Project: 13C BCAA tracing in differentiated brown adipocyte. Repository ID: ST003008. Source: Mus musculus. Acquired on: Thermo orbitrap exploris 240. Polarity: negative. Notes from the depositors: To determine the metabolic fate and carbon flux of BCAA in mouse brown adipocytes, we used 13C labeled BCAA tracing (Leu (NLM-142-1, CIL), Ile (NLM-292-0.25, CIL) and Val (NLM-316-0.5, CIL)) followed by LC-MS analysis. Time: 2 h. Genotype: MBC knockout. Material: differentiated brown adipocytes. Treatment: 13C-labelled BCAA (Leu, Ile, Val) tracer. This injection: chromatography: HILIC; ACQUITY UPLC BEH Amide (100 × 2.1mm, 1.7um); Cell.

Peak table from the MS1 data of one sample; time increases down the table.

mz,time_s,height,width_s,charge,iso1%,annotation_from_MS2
239.1290,41,1.5e7,3,-,-,C13H19O4-
225.0621,41,7.7e6,3,-,-,
146.9660,41,6.2e6,9,-,-,
195.1391,41,1.8e6,4,-,-,
166.0405,41,1.8e6,5,-,-,
473.2181,42,2.1e7,3,1,29,
227.1078,42,1.4e7,3,-,-,C15H15O2-
151.0401,42,5.9e6,3,-,-,
449.1742,42,2.3e6,3,-,-,
144.0455,42,1.1e6,3,-,-,
255.2330,43,1.0e8,3,1,17,
171.1391,43,4.8e7,3,-,-,
281.2488,43,2.3e7,3,1,18,
487.3277,43,1.2e7,3,1,28,
490.3023,43,1.1e7,3,1,24,
253.2175,43,1.1e7,3,-,-,C16H29O2-
463.2833,43,5.5e6,3,-,-,
185.1547,43,3.8e6,3,-,-,
121.0296,43,3.6e6,3,-,-,
241.2174,43,3.3e6,3,-,-,
135.0452,43,2.6e6,3,-,-,
269.2487,43,2.1e6,3,-,-,
465.2803,43,1.8e6,3,-,-,
202.0837,43,1.4e6,4,1,12,
301.2175,43,1.2e6,3,-,-,
213.1860,43,1.0e6,3,-,-,
283.2644,43,3.9e7,3,1,20,
227.2017,43,7.8e6,3,-,-,
199.1705,43,5.1e6,3,-,-,
351.2203,43,4.8e6,3,1,16,
293.1760,43,4.7e6,3,-,-,
337.2363,43,3.1e6,3,1,17,
379.2519,43,1.9e6,3,-,-,
365.2670,43,1.2e6,3,-,-,
356.1711,43,1.1e6,3,-,-,
217.0030,43,1.1e6,3,-,-,
461.3120,43,9.8e5,3,-,-,
257.1759,43,9.5e5,3,-,-,
110.9758,43,9.4e5,4,-,-,
201.0257,44,1.2e6,4,-,-,
182.0459,44,1.0e6,6,-,-,
229.1446,44,9.8e5,3,1,15,
209.9491,45,8.2e6,3,1,12,
231.9436,45,9.7e5,4,-,-,
202.9673,46,9.0e6,5,1,8,C8H5Cl2O2-
157.1234,46,7.4e6,4,1,9,C9H17O2-
206.9613,46,9.6e5,7,1,10,
190.9486,47,1.2e6,3,-,-,
217.0789,48,1.8e6,3,1,3,
129.0558,48,4.9e6,4,-,-,
144.9617,50,1.0e6,4,-,-,
255.2331,52,1.1e7,5,1,17,
202.9673,52,5.6e6,11,-,-,C8H5Cl2O2-
217.0790,52,1.9e6,12,-,-,
220.0535,52,1.3e6,14,-,-,
351.2204,52,1.1e6,7,-,-,
135.0759,53,1.3e8,9,1,0,
141.0170,53,2.0e6,15,-,-,
112.9857,53,1.5e6,13,1,16,
293.1412,53,1.2e6,11,-,-,
146.9660,54,3.9e6,10,-,-,
202.0818,54,2.2e6,4,-,-,
227.2018,54,1.6e6,3,1,17,
112.9881,54,1.5e6,9,1,15,
199.1705,56,2.0e6,4,-,-,
115.0038,56,1.2e6,4,-,-,C4H3O4-
129.0558,57,9.1e6,15,1,6,C6H9O3-
122.9758,57,1.7e6,4,-,-,C2H3O4S-
135.0759,58,1.5e8,12,1,0,
134.0727,58,7.7e6,11,-,-,
143.1078,58,1.0e6,4,-,-,
347.0162,60,1.6e6,13,1,8,
157.1234,61,3.9e6,5,1,10,C9H17O2-
188.9551,62,1.8e6,5,-,-,
190.9521,62,1.3e6,4,-,-,
146.9660,63,4.1e6,6,-,-,
144.9618,64,1.5e7,10,-,-,
193.9491,66,1.5e6,8,-,-,
188.9459,67,1.6e6,10,-,-,
400.8922,67,3.7e6,15,1,17,
122.9758,67,3.4e6,10,-,-,C2H3O4S-
202.0725,67,1.8e6,14,-,-,
202.0838,67,1.6e6,16,1,8,
188.9516,68,2.1e8,15,1,8,C7H3Cl2O2-
192.9457,68,2.3e7,15,1,8,
402.8892,68,5.0e6,14,1,15,
380.9073,68,3.6e6,12,1,14,
378.9102,68,2.7e6,11,1,16,
284.9397,68,1.2e6,24,1,8,
246.9103,68,1.0e6,47,1,14,
202.0788,69,2.3e8,17,1,14,
135.0760,69,4.4e7,4,-,-,
144.9618,69,1.7e7,12,1,6,
120.0569,69,1.0e7,3,-,-,
80.9168,69,9.5e6,3,-,-,
78.9189,69,9.2e6,3,-,-,
148.9559,69,1.6e6,13,1,9,
235.0824,70,3.0e6,5,1,13,C9H15O7-
365.0197,70,1.1e6,7,1,21,
165.8944,71,1.9e6,3,-,-,
115.0401,71,1.5e6,4,-,-,C5H7O3-
182.8251,71,1.3e6,3,-,-,
190.9429,71,1.1e6,15,-,-,
129.0558,72,3.8e6,3,-,-,
202.0737,72,1.7e6,16,-,-,
163.8965,72,1.7e6,6,-,-,
78.9189,74,2.2e7,4,-,-,
119.0536,75,1.3e6,6,-,-,
135.0760,76,1.1e8,3,-,-,
120.0569,76,3.8e7,4,-,-,
223.0824,76,1.7e6,3,-,-,C8H15O7-
120.0569,77,4.0e7,7,-,-,
135.0759,78,1.2e8,7,1,0,
129.0558,78,7.3e6,10,1,6,
134.0726,78,6.3e6,11,-,-,
112.9875,78,1.2e6,15,1,11,
276.1454,79,7.7e6,11,1,12,
122.9758,80,5.1e6,12,1,2,C2H3O4S-
217.0790,80,1.1e6,11,-,-,
141.0170,80,1.8e6,6,-,-,
202.9673,81,4.2e6,10,1,8,C8H5Cl2O2-
141.0170,84,1.9e6,7,-,-,
89.0244,84,1.4e6,10,1,5,C3H5O3-
223.0824,85,1.2e7,10,1,9,C8H15O7-
161.0456,85,9.5e5,8,1,9,C6H9O5-
112.9857,86,1.5e6,11,-,-,
353.0197,86,1.1e6,12,1,21,
120.0569,87,3.7e7,4,-,-,
351.0041,87,1.0e6,9,1,13,
141.0170,88,1.6e6,12,-,-,
120.0569,90,4.4e7,10,1,0,
144.9618,91,1.0e7,7,-,-,
115.0401,91,3.7e6,22,-,-,C5H7O3-
112.9862,91,1.3e6,4,-,-,
188.9457,91,1.2e6,11,-,-,
119.0536,92,1.7e6,22,-,-,
275.9264,93,1.6e6,48,-,-,
144.9618,94,1.2e7,3,-,-,
273.9294,94,2.4e6,22,-,-,
380.9072,94,2.4e6,13,-,-,
188.9565,94,1.1e6,20,-,-,
189.9550,94,1.2e7,17,-,-,
146.9589,94,8.0e6,10,1,7,
146.9660,94,4.1e6,9,-,-,
400.8922,94,3.5e6,16,-,-,
188.9463,94,1.4e6,15,-,-,
190.9431,94,9.7e5,12,-,-,
402.8892,95,4.3e6,16,1,15,
202.0837,95,1.1e6,8,-,-,
190.9552,95,1.1e6,8,-,-,
190.9528,95,1.1e6,10,-,-,
382.9043,96,1.2e6,13,-,-,
202.0734,96,1.0e6,19,-,-,
146.9660,97,3.7e6,11,-,-,
144.9618,98,1.2e7,7,1,7,
378.9102,98,1.9e6,13,-,-,
170.9970,99,7.3e6,6,1,3,C3H7O6S-
188.9573,99,1.3e6,9,-,-,
202.0739,99,1.2e6,6,-,-,
188.9472,99,1.2e6,6,-,-,
190.9545,99,1.2e6,17,-,-,
366.9990,101,1.7e6,12,1,18,
270.9548,102,2.1e6,50,-,-,
272.9519,102,1.3e6,53,-,-,
133.0507,104,2.0e6,5,1,6,
135.0759,104,1.3e6,4,-,-,
141.0170,105,2.8e6,6,-,-,
166.0510,105,2.4e6,3,-,-,Pyridoxal; C8H9NO3 [M-H]-
155.0018,105,1.7e6,5,1,3,
120.0569,106,3.8e6,6,-,-,
146.9660,107,3.6e6,12,-,-,
141.0170,109,3.0e6,4,-,-,
166.0510,110,3.1e6,5,1,9,Pyridoxal; C8H9NO3 [M-H]-
131.0351,110,1.1e6,8,-,-,
141.0170,116,3.3e6,7,-,-,
155.0018,116,1.7e6,6,-,-,
89.0244,116,1.7e6,17,-,-,C3H5O3-
111.0201,116,1.5e6,9,-,-,
131.0350,116,1.4e6,6,-,-,
151.0612,116,3.4e6,2,-,-,
165.0557,116,1.0e6,17,1,10,
141.0170,118,3.4e6,11,-,-,
213.0172,118,2.1e6,7,1,7,
87.0088,118,1.9e6,17,-,-,C3H3O3-
193.0718,118,1.6e6,7,1,7,C7H13O6-
149.0456,118,1.1e6,14,-,-,
243.0642,118,1.0e6,5,1,10,
172.9579,120,8.5e6,4,-,-,
111.0201,120,5.5e6,4,-,-,
122.9758,120,3.3e6,30,-,-,C2H3O4S-
166.0510,120,3.2e6,9,-,-,Pyridoxal; C8H9NO3 [M-H]-
188.9516,120,2.7e6,14,-,-,C7H3Cl2O2-
356.1030,120,2.6e6,8,1,12,
155.0018,120,2.4e6,4,-,-,
210.9736,120,2.0e6,3,1,4,
232.9248,120,2.0e6,21,-,-,
135.0452,120,1.8e6,3,1,8,
267.1087,120,1.5e6,9,1,9,C10H19O8-
71.0139,120,1.3e6,7,1,4,
154.9474,120,1.3e6,16,-,-,
314.9280,120,1.2e6,16,-,-,
157.0870,120,1.1e6,8,1,8,
131.0351,121,3.1e6,12,1,7,
113.0245,121,3.1e6,19,1,5,
151.0070,121,3.0e6,3,1,4,C4H7O4S-
242.1763,121,2.7e6,8,1,14,C13H24NO3-
255.2331,121,2.7e6,19,-,-,
190.0769,121,2.7e6,3,-,-,
283.2644,121,1.6e6,18,1,19,C18H35O2-
254.9612,121,1.6e6,16,-,-,
241.0831,121,1.6e6,7,1,14,
135.0759,121,1.3e6,23,-,-,
116.9286,121,1.2e6,19,-,-,
232.9791,121,1.1e6,15,-,-,
301.1044,121,9.7e5,7,1,12,
149.0456,121,1.4e6,11,1,6,
211.0280,122,1.1e6,12,1,7,
75.0088,122,1.1e6,4,-,-,
155.0018,123,2.3e6,27,-,-,
191.0733,124,1.2e7,11,1,6,
111.0201,124,5.3e6,9,1,5,
190.0770,124,3.0e6,9,1,6,
193.0538,124,1.7e6,6,1,19,C7H13O4S-
91.0401,125,6.0e6,4,1,3,C3H7O3-
152.0646,125,2.8e6,19,-,-,
132.9963,125,1.7e6,12,1,4,C4H5O3S-
179.0350,125,1.2e6,5,-,-,
148.0616,125,1.2e6,12,-,-,C5H10NO4-
225.0437,126,4.6e6,9,1,6,C7H13O6S-
91.0401,127,5.3e6,4,-,-,C3H7O3-
193.0538,127,1.5e6,5,-,-,C7H13O4S-
151.0612,127,5.0e7,11,-,-,
89.0244,127,5.6e6,11,1,3,C3H5O3-
112.9857,127,1.8e6,46,-,-,
75.0088,127,1.5e6,9,-,-,
127.0168,127,9.8e5,18,-,-,
121.0296,128,7.0e6,7,-,-,C7H5O2-
177.0405,129,2.1e6,19,-,-,
111.0201,130,5.0e6,6,-,-,
131.0351,130,2.7e6,11,-,-,
89.0244,131,4.9e6,7,-,-,C3H5O3-
87.0088,131,2.4e6,18,-,-,C3H3O3-
121.0296,132,1.4e7,5,-,-,C7H5O2-
213.0173,132,2.1e6,14,1,7,
170.9969,135,4.9e7,4,1,3,C3H7O6S-
146.9660,136,1.1e6,7,-,-,
121.0296,139,1.7e7,6,-,-,C7H5O2-
141.0170,139,2.8e6,5,-,-,
179.0350,139,1.4e6,12,1,10,
299.0774,143,9.8e5,19,1,16,C13H15O8-
121.0296,144,1.8e7,15,1,7,C7H5O2-
146.9660,146,2.1e6,11,-,-,
137.9867,146,1.4e6,6,-,-,
183.0437,146,3.8e6,5,1,2,
141.0170,146,2.7e6,6,-,-,
180.0336,146,2.3e6,5,-,-,
87.0088,146,2.2e6,11,-,-,
203.0327,146,1.8e6,16,-,-,
155.0018,149,1.9e6,6,-,-,
87.0087,150,8.9e6,3,-,-,
179.0351,150,1.0e6,11,-,-,
87.0087,151,1.6e7,3,-,-,
242.1763,153,1.4e6,9,1,13,C13H24NO3-
87.0087,154,8.0e7,5,-,-,
137.9867,155,2.8e6,19,-,-,
87.0087,155,1.2e8,2,-,-,
197.0068,155,4.3e6,4,-,-,
121.0296,158,8.4e6,5,-,-,
88.0121,158,6.2e6,7,1,13,
171.9864,158,1.4e6,16,1,6,
87.0087,159,1.5e8,5,1,4,
202.0788,159,8.2e7,22,1,14,
197.0068,159,5.0e6,14,1,9,
146.9660,159,2.8e6,37,-,-,
87.0087,161,1.3e8,5,1,4,
195.0875,161,1.1e6,8,-,-,
88.0121,162,5.1e6,9,-,-,
265.0567,162,2.2e6,18,1,11,C9H13O9-
87.0087,165,1.1e8,3,-,-,
87.0087,167,1.1e8,3,-,-,C3H3O3-
87.0088,168,1.0e8,3,-,-,C3H3O3-
137.9867,168,1.4e6,11,-,-,
171.9866,168,1.0e6,7,-,-,
169.0119,169,1.7e6,17,1,7,
209.9491,169,1.4e6,19,-,-,
87.0088,170,8.8e7,3,-,-,C3H3O3-
87.0087,171,7.5e7,2,-,-,C3H3O3-
87.0087,173,5.4e7,6,-,-,C3H3O3-
333.0918,176,2.0e6,18,1,16,C16H17N2O4S-
151.0613,176,5.2e6,12,-,-,
255.1087,178,1.5e7,11,1,10,C9H19O8-
197.0317,178,2.2e6,8,1,6,C6H5N4O4-
231.0642,178,1.9e6,11,1,7,
141.0177,179,4.0e6,3,-,-,
177.0405,180,1.1e6,23,-,-,
195.0875,182,4.5e6,11,1,7,C7H15O6-
141.0171,182,4.1e6,7,1,5,
163.0612,183,5.0e6,7,1,6,C6H11O5-
155.0018,184,2.7e6,32,-,-,
124.9915,184,1.9e6,4,-,-,C2H5O4S-
217.0031,185,1.2e6,15,1,8,
141.0171,186,3.8e6,9,-,-,
124.9915,187,3.1e6,3,1,2,
141.0175,188,3.6e6,3,-,-,
155.0018,188,2.8e6,9,1,3,
217.0031,188,1.2e6,8,-,-,
146.9660,189,2.5e6,3,-,-,
124.9915,190,2.9e6,5,-,-,
146.9660,191,2.6e6,4,-,-,
111.0201,191,1.2e6,31,-,-,
92.9280,194,2.9e6,3,-,-,
141.0175,194,1.8e6,3,-,-,
209.9491,195,5.5e6,6,1,12,
119.9470,195,1.3e6,7,-,-,
213.0172,195,4.0e6,12,1,7,C6H10ClO6-
92.9280,196,3.7e6,7,-,-,
94.9251,196,2.6e6,8,-,-,
199.0380,196,2.2e6,7,1,7,
182.9301,196,1.3e6,6,1,14,
100.0040,198,1.0e6,11,1,3,C3H2NO3-
306.0581,199,1.1e6,7,1,10,
279.0390,200,1.5e7,7,1,10,
201.0536,200,4.8e6,7,1,9,
243.0623,200,1.1e6,7,1,10,
343.0884,202,5.8e6,4,1,16,
203.0822,202,5.7e6,30,-,-,
307.1124,202,5.0e6,4,1,16,C15H19N2O3S-
215.0328,202,9.8e5,10,1,6,
142.9730,204,1.7e6,18,-,-,
72.9431,204,1.2e6,21,-,-,
140.9759,205,1.6e6,18,-,-,
195.9762,205,1.2e6,18,-,-,
70.9461,206,1.6e6,20,-,-,
165.0768,206,1.1e6,9,1,8,C6H13O5-
157.0273,209,9.5e5,7,1,4,
302.0664,212,1.1e6,7,1,11,
112.9857,213,2.5e6,6,-,-,
307.1124,213,3.6e6,4,1,15,C15H19N2O3S-
343.0884,213,2.9e6,4,1,16,
112.9857,215,3.6e6,8,1,2,
89.0244,215,2.1e6,8,-,-,C3H5O3-
98.0248,215,1.8e6,4,-,-,
196.0286,217,2.0e6,3,-,-,C5H10NO5S-
209.9491,218,6.3e6,4,-,-,
152.0024,218,2.4e6,3,-,-,C3H6NO4S-
182.9301,218,1.6e6,3,1,12,
122.0725,218,1.5e6,2,-,-,
190.0371,218,1.2e6,8,1,6,C7H4N5O2-
98.0248,218,5.2e6,2,1,12,
151.0613,218,3.2e6,9,-,-,
146.9660,218,2.0e6,4,-,-,
117.0558,219,2.9e6,3,1,5,
122.0726,221,7.1e6,5,-,-,
117.0558,222,3.2e6,3,1,5,C5H9O3-
141.0171,222,1.2e6,7,-,-,
146.9660,223,2.2e6,6,-,-,
98.0248,223,4.5e6,4,-,-,
151.0613,223,3.3e6,9,-,-,
192.0667,224,1.3e7,3,1,12,C10H11NO3 [M-H]-
98.0248,226,3.8e6,5,-,-,
112.9857,226,1.9e6,11,-,-,
146.9660,229,2.4e6,14,-,-,
141.0171,231,1.2e6,3,-,-,
151.0613,232,3.0e6,11,-,-,
436.2833,233,3.3e6,4,1,23,C21H43NO6P-
582.3783,233,1.3e6,3,1,31,
141.0170,234,1.3e6,18,-,-,
554.3467,236,3.7e6,4,1,28,C26H53NO9P-
115.0037,236,2.9e6,2,-,-,
530.3022,237,1.0e6,3,1,28,
98.0248,238,3.2e6,11,-,-,
552.3311,238,9.3e5,3,1,30,
115.0037,238,2.7e6,9,1,17,
146.9660,241,2.3e6,12,-,-,
452.2783,242,1.4e6,4,1,19,LPE 16:0; C21H44NO7P [M-H]-
98.0248,243,2.7e6,7,-,-,
151.0613,243,2.7e6,6,-,-,
209.9491,243,1.4e6,7,-,-,
450.2626,243,1.1e6,3,1,22,LPE 16:1; C21H42NO7P [M-H]-
134.0473,244,2.1e6,11,1,6,C5H5N5 [M-H]-
209.9491,245,1.7e6,19,1,13,
141.0171,246,1.4e6,8,-,-,
115.0038,247,1.5e6,5,-,-,
151.0612,248,2.5e6,6,-,-,
112.9857,250,1.3e6,8,-,-,
141.0170,256,1.4e6,13,-,-,
89.0244,258,1.1e6,10,-,-,C3H5O3-
89.0244,264,2.0e8,2,1,7,C3H5O3-
179.0561,264,1.1e6,2,1,10,
202.0788,264,2.0e8,4,1,15,
187.0420,264,4.3e7,3,1,8,
186.0456,264,1.1e7,4,1,8,
201.0382,264,2.0e6,5,1,10,
112.9856,264,1.4e6,3,-,-,
89.0244,265,3.2e8,4,1,4,C3H5O3-
221.0124,265,9.7e5,4,1,13,
89.0244,266,1.5e8,3,1,9,C3H5O3-
151.0613,266,2.4e6,24,-,-,
132.0126,266,1.2e6,3,-,-,
146.9660,268,2.6e6,35,-,-,
